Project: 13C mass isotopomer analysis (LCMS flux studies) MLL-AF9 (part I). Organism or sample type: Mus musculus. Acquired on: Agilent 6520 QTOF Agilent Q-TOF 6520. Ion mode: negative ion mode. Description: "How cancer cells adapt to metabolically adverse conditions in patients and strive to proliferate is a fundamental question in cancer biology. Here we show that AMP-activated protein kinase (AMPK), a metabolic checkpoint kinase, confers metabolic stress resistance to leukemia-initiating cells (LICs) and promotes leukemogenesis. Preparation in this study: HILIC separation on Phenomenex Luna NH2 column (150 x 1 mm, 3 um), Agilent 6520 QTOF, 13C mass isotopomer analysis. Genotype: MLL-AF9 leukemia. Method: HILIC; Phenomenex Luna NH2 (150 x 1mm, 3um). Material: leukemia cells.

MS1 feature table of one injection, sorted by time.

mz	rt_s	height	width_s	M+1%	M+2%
682.424	145	2.5e3	10	-	-
832.554	145	2.5e3	10	-	-
251.030	145	2.1e3	10	-	-
153.991	145	2.0e3	16	-	-
494.967	145	1.3e3	10	-	-
781.540	145	1.3e3	16	-	-
759.509	145	1.3e3	14	-	-
826.530	145	1.2e3	6	-	-
845.628	146	4.6e3	20	-	-
846.634	146	4.6e3	41	-	-
586.366	146	3.7e3	7	-	-
818.609	146	3.2e3	15	51	-
590.359	146	2.8e3	8	41	45
766.533	146	2.8e3	17	56	-
832.562	146	2.7e3	20	-	-
836.425	146	2.4e3	7	54	-
753.546	146	2.3e3	18	-	-
380.976	146	2.1e3	8	-	-
708.439	146	1.7e3	8	60	52
732.510	146	1.7e3	10	-	-
499.249	146	1.2e3	7	-	-
744.538	147	4.2e3	12	-	-
791.598	147	3.9e3	17	-	-
539.251	147	2.1e3	17	-	-
497.252	147	2.1e3	10	-	-
785.513	147	1.9e3	10	-	-
754.529	147	1.7e3	5	-	-
804.401	148	4.1e3	7	62	-
675.498	148	3.0e3	28	-	-
758.496	148	2.7e3	27	-	-
305.080	148	2.3e3	6	-	-
734.459	148	1.9e3	9	-	-
699.492	148	1.6e3	27	-	-
670.425	148	1.5e3	11	57	-
744.544	149	4.3e3	27	29	-
847.639	149	3.1e3	52	-	-
820.581	149	2.3e3	18	-	-
833.563	149	1.5e3	11	-	-
263.046	149	1.5e3	18	-	-
647.464	150	3.2e3	25	-	-
673.479	150	2.5e3	26	-	-
674.506	150	2.3e3	27	-	-
633.490	150	1.9e3	18	-	-
819.606	150	1.7e3	10	-	-
330.977	150	1.5e3	12	-	-
111.019	151	4.8e3	16	-	-
489.277	151	3.3e3	8	-	-
433.139	151	2.6e3	6	-	-
671.267	151	1.6e3	9	-	-
130.992	151	1.3e3	17	-	-
377.270	152	4.2e3	6	36	-
405.298	152	3.0e3	6	-	-
816.602	152	2.0e3	12	-	-
619.432	152	1.6e3	15	-	-
773.487	152	1.2e3	13	-	-
794.529	153	4.1e3	21	-	-
792.585	153	4.0e3	14	42	-
473.280	153	3.6e3	7	45	-
849.650	153	1.6e3	43	-	-
648.465	153	1.4e3	26	-	-
572.381	153	1.3e3	9	-	-
141.016	153	1.2e3	29	-	-
821.592	153	1.2e3	16	-	-
258.920	154	3.4e3	31	-	-
834.567	154	2.7e3	9	64	-
351.224	154	1.5e3	9	-	-
552.273	154	1.3e3	5	-	-
364.256	154	1.3e3	6	-	-
180.988	154	1.2e3	28	-	-
335.224	155	5.3e3	8	-	-
702.536	155	5.2e3	90	-	-
349.240	155	4.0e3	6	-	-
798.522	155	1.8e3	15	-	-
748.473	155	1.6e3	16	50	-
330.918	155	1.5e3	26	-	-
208.933	155	1.3e3	42	-	-
728.551	156	2.4e3	100	-	-
381.235	156	2.3e3	7	-	-
368.975	156	2.1e3	6	-	-
795.533	156	2.0e3	21	-	-
280.982	156	1.7e3	16	-	-
497.257	156	1.5e3	5	-	-
981.022	156	1.5e3	20	-	-
307.194	157	5.3e3	7	23	-
768.548	157	4.3e3	20	46	-
504.274	157	2.3e3	6	-	-
336.262	157	2.2e3	8	-	-
669.293	157	2.2e3	12	41	-
485.280	157	1.6e3	9	-	-
130.991	157	1.5e3	85	-	-
345.090	157	1.5e3	30	-	-
775.457	158	5.7e3	7	53	27
684.437	158	4.0e3	21	-	-
796.529	158	3.6e3	12	-	-
424.306	158	2.2e3	14	-	-
777.560	158	1.6e3	46	-	-
800.499	158	1.6e3	23	-	-
506.290	158	1.5e3	7	-	-
858.554	158	1.4e3	13	-	-
696.176	158	1.4e3	50	-	-
686.434	159	2.0e3	17	-	-
230.985	159	1.4e3	27	-	-
784.517	161	4.8e3	34	66	60
309.173	161	3.7e3	6	18	-
835.535	161	3.3e3	5	-	-
815.487	161	3.0e3	4	-	-
753.527	161	1.6e3	8	-	-
708.483	161	1.5e3	24	-	-
599.373	161	1.3e3	27	62	63
349.205	162	3.4e3	6	-	-
417.209	162	2.8e3	8	36	-
734.498	162	2.3e3	27	-	-
703.523	162	1.7e3	7	-	-
708.473	162	1.6e3	11	-	-
687.606	162	1.6e3	40	-	-
774.498	162	1.3e3	19	-	-
710.454	163	4.9e3	23	52	50
812.538	163	4.3e3	27	55	29
420.091	163	3.2e3	7	-	-
836.560	163	3.1e3	46	-	-
837.543	163	2.8e3	13	-	-
304.063	163	2.0e3	32	-	-
619.422	163	1.4e3	13	-	-
633.483	163	1.4e3	19	-	-
860.569	163	1.3e3	16	-	-
811.538	164	4.6e3	24	-	-
653.300	164	4.4e3	8	39	-
232.923	164	1.3e3	56	-	-
834.579	165	3.3e3	34	-	-
649.392	165	2.9e3	9	41	-
443.238	165	1.8e3	8	-	-
713.439	165	1.3e3	7	-	-
526.292	166	3.5e3	8	39	-
787.518	166	2.8e3	16	54	-
528.306	166	2.4e3	7	-	-
583.266	166	1.2e3	8	-	-
383.142	166	1.2e3	5	-	-
765.473	167	5.8e3	10	-	-
766.497	167	3.0e3	4	-	-
761.511	167	2.7e3	26	-	-
569.252	167	2.5e3	8	42	-
365.242	167	1.4e3	11	-	-
502.290	168	4.7e3	9	34	-
244.065	168	3.2e3	26	-	-
406.260	168	2.2e3	10	-	-
336.265	168	2.0e3	17	-	-
739.471	168	1.8e3	12	-	-
472.343	168	1.2e3	8	-	-
488.313	169	3.9e3	9	34	-
303.231	169	2.8e3	10	29	-
558.236	169	1.6e3	10	-	-
816.586	169	1.2e3	4	-	-
302.065	170	4.6e3	21	-	-
251.131	170	2.2e3	9	-	-
835.580	170	1.8e3	21	-	-
703.461	171	5.1e3	8	-	-
796.540	171	3.5e3	7	-	-
520.255	171	2.9e3	9	32	-
786.526	171	2.7e3	36	-	-
504.308	171	2.6e3	9	46	-
741.472	171	2.5e3	13	-	-
764.499	171	1.9e3	16	-	-
686.463	171	1.7e3	13	-	-
837.562	171	1.6e3	37	-	-
502.106	171	1.5e3	8	-	-
314.167	171	1.5e3	6	-	-
261.056	171	1.5e3	52	-	-
365.248	171	1.4e3	11	-	-
245.059	171	1.4e3	12	-	-
390.268	172	4.7e3	9	-	-
845.617	172	4.0e3	33	-	-
555.237	172	3.9e3	8	-	-
704.473	172	3.1e3	9	-	-
789.528	172	2.5e3	16	-	-
899.590	172	1.8e3	7	59	-
754.514	172	1.7e3	42	-	-
590.449	172	1.4e3	12	-	-
845.624	173	3.6e3	10	-	-
760.514	173	3.6e3	32	-	-
873.573	173	3.3e3	7	61	-
805.505	173	2.8e3	12	-	-
536.249	173	2.7e3	13	39	-
915.584	173	2.6e3	9	77	-
140.012	173	2.4e3	12	-	-
283.046	173	1.6e3	20	-	-
705.491	173	1.6e3	19	-	-
371.277	173	1.5e3	8	-	-
388.251	173	1.5e3	11	-	-
755.499	173	1.5e3	8	-	-
434.264	173	1.3e3	7	-	-
869.532	174	5.1e3	12	52	22
943.615	174	2.2e3	9	53	-
901.604	174	2.2e3	9	53	35
239.236	174	1.8e3	9	-	-
275.168	174	1.5e3	9	-	-
753.552	174	1.2e3	9	-	-
196.036	175	5.3e3	14	-	-
510.231	175	5.1e3	6	-	-
889.567	175	4.2e3	7	39	24
490.331	175	2.9e3	13	35	-
512.232	175	2.5e3	13	-	-
959.611	175	2.5e3	8	42	-
556.242	175	2.2e3	15	-	-
772.510	175	1.8e3	10	-	-
237.116	175	1.8e3	11	-	-
435.321	175	1.7e3	23	-	-
931.587	175	1.7e3	7	47	-
474.372	175	1.6e3	10	-	-
511.242	175	1.4e3	10	-	-
939.582	175	1.4e3	9	56	-
720.479	175	1.2e3	12	-	-
691.455	176	4.9e3	11	39	-
522.273	176	3.0e3	13	-	-
554.239	176	2.8e3	14	-	-
506.323	176	2.3e3	15	-	-
269.054	176	1.4e3	34	-	-
933.595	177	5.2e3	8	59	19
604.460	177	3.8e3	12	-	-
945.631	177	3.7e3	9	59	27
905.567	177	1.4e3	6	58	-
362.236	177	1.4e3	9	-	-
211.077	177	1.2e3	9	-	-
510.236	178	5.1e3	6	-	-
223.099	178	2.9e3	11	-	-
734.519	178	1.3e3	15	-	-
673.481	178	1.3e3	32	-	-
274.051	178	1.2e3	28	-	-
391.287	179	2.2e3	13	-	-
574.451	179	1.4e3	10	-	-
378.230	180	2.0e3	8	-	-
706.504	180	1.5e3	58	-	-
401.048	180	1.3e3	68	-	-
711.479	181	1.7e3	7	-	-
474.380	181	1.4e3	7	-	-
309.160	181	1.3e3	8	-	-
618.476	182	3.7e3	14	-	-
424.248	182	3.0e3	10	-	-
440.301	182	2.4e3	14	-	-
172.957	182	1.9e3	122	-	-
735.495	182	1.7e3	9	-	-
762.492	183	3.5e3	38	-	-
763.503	183	3.1e3	35	-	-
355.287	183	2.6e3	10	-	-
369.250	183	2.0e3	4	-	-
619.469	183	1.7e3	11	-	-
510.315	183	1.5e3	8	-	-
499.358	183	1.4e3	14	-	-
708.499	183	1.2e3	43	-	-
731.495	184	4.5e3	16	42	-
846.608	184	4.0e3	8	-	-
249.152	184	2.8e3	16	-	-
508.335	184	1.7e3	27	-	-
363.213	184	1.4e3	6	-	-
737.482	185	4.3e3	38	-	-
368.256	185	2.7e3	16	-	-
757.508	185	2.3e3	22	-	-
521.326	185	1.3e3	13	-	-
218.043	185	1.3e3	9	-	-
845.533	186	4.4e3	28	-	-
764.501	186	2.3e3	18	-	-
406.250	186	1.9e3	16	-	-
758.504	186	1.8e3	15	-	-
564.347	186	1.4e3	21	-	-
405.268	186	1.2e3	7	-	-
535.342	187	2.0e3	14	-	-
703.531	187	1.6e3	13	-	-
283.110	187	1.2e3	9	-	-
707.502	187	1.2e3	17	-	-
195.068	188	3.8e3	12	-	-
369.242	188	1.9e3	4	-	-
371.284	188	1.2e3	12	-	-
492.344	189	3.6e3	20	-	-
370.277	189	2.7e3	14	-	-
331.262	189	2.1e3	12	-	-
710.482	189	1.9e3	9	-	-
518.358	189	1.8e3	11	-	-
416.282	189	1.7e3	15	-	-
660.546	189	1.7e3	25	-	-
433.307	189	1.3e3	16	-	-
787.531	189	1.3e3	14	-	-
809.538	189	1.2e3	50	-	-
339.206	190	2.8e3	13	-	-
711.503	190	2.1e3	41	-	-
756.520	190	1.9e3	39	-	-
306.248	190	1.3e3	10	-	-
522.309	190	1.2e3	10	-	-
709.504	191	3.4e3	44	-	-
353.328	191	2.5e3	15	-	-
367.355	191	2.4e3	17	-	-
783.527	191	2.1e3	36	-	-
407.350	191	1.7e3	17	-	-
335.294	191	1.6e3	10	-	-
753.542	191	1.5e3	25	-	-
429.317	191	1.3e3	8	-	-
792.562	192	2.1e3	37	-	-
443.317	192	1.7e3	18	-	-
377.240	192	1.5e3	17	-	-
295.263	192	1.3e3	7	-	-
588.467	192	1.2e3	15	57	-
743.516	193	4.9e3	7	-	-
399.307	193	3.8e3	16	34	-
365.258	193	2.8e3	12	-	-
353.321	193	2.3e3	10	-	-
710.496	193	2.1e3	8	-	-
687.418	193	1.3e3	12	-	-
297.277	194	5.3e3	9	-	-
299.258	194	5.1e3	14	27	-
693.469	194	3.8e3	17	-	-
337.310	194	2.8e3	14	-	-
381.356	194	2.2e3	6	-	-
310.281	194	2.2e3	12	-	-
791.551	194	2.1e3	22	-	-
271.225	194	2.0e3	12	-	-
780.535	194	1.7e3	29	-	-
293.177	194	1.3e3	14	-	-
409.368	194	1.2e3	14	-	-
689.427	195	4.5e3	12	49	-
181.056	195	2.0e3	17	-	-
419.326	195	1.7e3	19	-	-
601.234	195	1.5e3	15	-	-
317.223	195	1.5e3	12	-	-
395.093	195	1.4e3	45	-	-
806.550	195	1.2e3	20	-	-
736.495	196	4.5e3	8	-	-
383.348	196	3.8e3	9	-	-
803.466	196	1.6e3	15	-	-
355.314	196	1.4e3	10	-	-
495.348	197	5.0e3	11	36	-
691.452	197	4.0e3	17	-	-
383.351	197	3.6e3	11	-	-
782.531	197	2.3e3	62	-	-
321.074	197	1.8e3	46	-	-
665.438	197	1.7e3	15	50	-
694.475	197	1.5e3	12	-	-
767.500	197	1.5e3	18	-	-
569.367	197	1.4e3	12	-	-
271.150	197	1.4e3	25	-	-
661.398	198	2.6e3	11	51	-
134.046	198	2.2e3	25	-	-
380.251	198	1.8e3	12	-	-
345.098	198	1.8e3	10	-	-
465.314	198	1.6e3	6	-	-
286.272	198	1.4e3	12	-	-
277.215	198	1.3e3	10	-	-
121.029	199	4.4e3	13	-	-
270.250	199	2.7e3	9	-	-
468.315	199	1.9e3	12	-	-
267.231	199	1.7e3	12	-	-
493.333	199	1.6e3	7	-	-
777.540	199	1.5e3	40	-	-
351.219	200	5.4e3	12	23	-
743.508	200	4.7e3	14	47	-
242.077	200	3.4e3	35	-	-
692.456	200	1.8e3	18	-	-
402.327	200	1.3e3	8	-	-
279.159	201	3.3e3	14	-	-
239.128	201	2.2e3	15	-	-
800.530	202	1.7e3	39	-	-
754.520	202	1.3e3	11	-	-
278.054	203	5.1e3	33	-	-
297.247	203	3.7e3	6	-	-
258.060	203	2.7e3	30	-	-
490.320	203	2.3e3	16	-	-
466.154	203	1.7e3	9	-	-
366.343	204	4.4e3	8	26	-
368.248	204	1.4e3	41	-	-
403.310	205	2.8e3	21	-	-
167.036	205	2.1e3	13	-	-
735.521	206	4.9e3	36	-	-
401.319	206	3.7e3	27	-	-
327.031	206	2.4e3	73	-	-
888.537	206	1.4e3	25	54	-
447.133	207	1.7e3	17	-	-
531.274	208	1.8e3	17	50	-
321.070	208	1.4e3	9	-	-
450.341	209	5.1e3	35	-	-
733.520	209	3.4e3	27	-	-
661.521	209	1.5e3	27	-	-
981.019	209	1.5e3	103	-	-
753.540	209	1.5e3	8	-	-
732.517	210	3.0e3	44	-	-
391.288	210	2.1e3	77	-	-
181.062	210	1.3e3	6	-	-
256.059	211	5.8e3	57	13	-
533.287	211	2.5e3	17	-	-
391.290	211	1.9e3	32	-	-
216.029	211	1.4e3	6	-	-
737.515	212	4.5e3	31	-	-
703.540	212	1.8e3	54	-	-
339.325	213	5.8e3	19	25	-
759.528	213	5.1e3	18	-	-
369.240	213	2.3e3	40	-	-
710.509	213	1.7e3	21	-	-
849.638	213	1.3e3	28	-	-
326.035	213	1.2e3	32	-	-
758.530	214	2.9e3	52	-	-
848.613	214	2.3e3	28	-	-
724.516	214	1.4e3	28	-	-
761.529	214	1.2e3	26	-	-
213.184	215	5.2e3	20	-	-
